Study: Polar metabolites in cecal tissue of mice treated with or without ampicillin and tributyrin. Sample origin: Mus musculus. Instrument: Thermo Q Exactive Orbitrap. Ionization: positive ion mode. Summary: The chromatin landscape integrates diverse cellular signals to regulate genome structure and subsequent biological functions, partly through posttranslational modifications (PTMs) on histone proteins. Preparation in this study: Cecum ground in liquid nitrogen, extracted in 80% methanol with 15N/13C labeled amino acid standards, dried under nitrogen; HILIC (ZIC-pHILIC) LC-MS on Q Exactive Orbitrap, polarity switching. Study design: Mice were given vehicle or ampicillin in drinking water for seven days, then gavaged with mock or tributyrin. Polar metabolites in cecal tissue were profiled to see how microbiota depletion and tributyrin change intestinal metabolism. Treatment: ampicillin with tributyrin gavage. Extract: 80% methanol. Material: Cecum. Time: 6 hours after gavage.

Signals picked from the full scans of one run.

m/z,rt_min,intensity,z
442.425,2.08,3.7e5,-
564.296,2.08,3.7e5,-
564.447,2.08,3.6e5,-
641.516,2.08,3.5e5,-
556.441,2.08,3.4e5,-
528.426,2.08,3.4e5,-
491.373,2.08,3.3e5,-
532.457,2.08,3.3e5,-
598.489,2.08,3.0e5,-
467.373,2.08,3.0e5,-
644.598,2.08,2.8e5,-
540.447,2.08,2.8e5,-
690.457,2.08,2.8e5,-
728.586,2.08,2.8e5,-
851.711,2.08,2.6e5,1
525.180,2.08,2.6e5,-
469.390,2.08,2.5e5,-
447.169,2.08,2.4e5,-
612.185,2.08,2.4e5,-
509.185,2.08,2.3e5,-
565.388,2.08,2.1e5,-
438.378,2.08,2.0e5,-
482.405,2.08,2.0e5,-
523.472,2.08,2.0e5,-
336.326,2.10,6.7e5,1
209.154,2.10,5.8e5,1
352.321,2.10,4.6e5,1
208.170,2.10,4.5e5,1
354.337,2.10,3.5e5,1
310.310,2.10,3.2e5,1
415.341,2.10,3.0e5,1
198.185,2.10,3.0e5,1
358.278,2.10,2.8e5,1
191.143,2.10,2.4e5,1
356.262,2.10,2.2e5,-
95.085,2.10,2.2e5,-
209.177,2.10,2.1e5,1
107.085,2.10,2.0e5,-
366.373,2.10,1.9e5,-
430.390,2.10,1.8e5,1
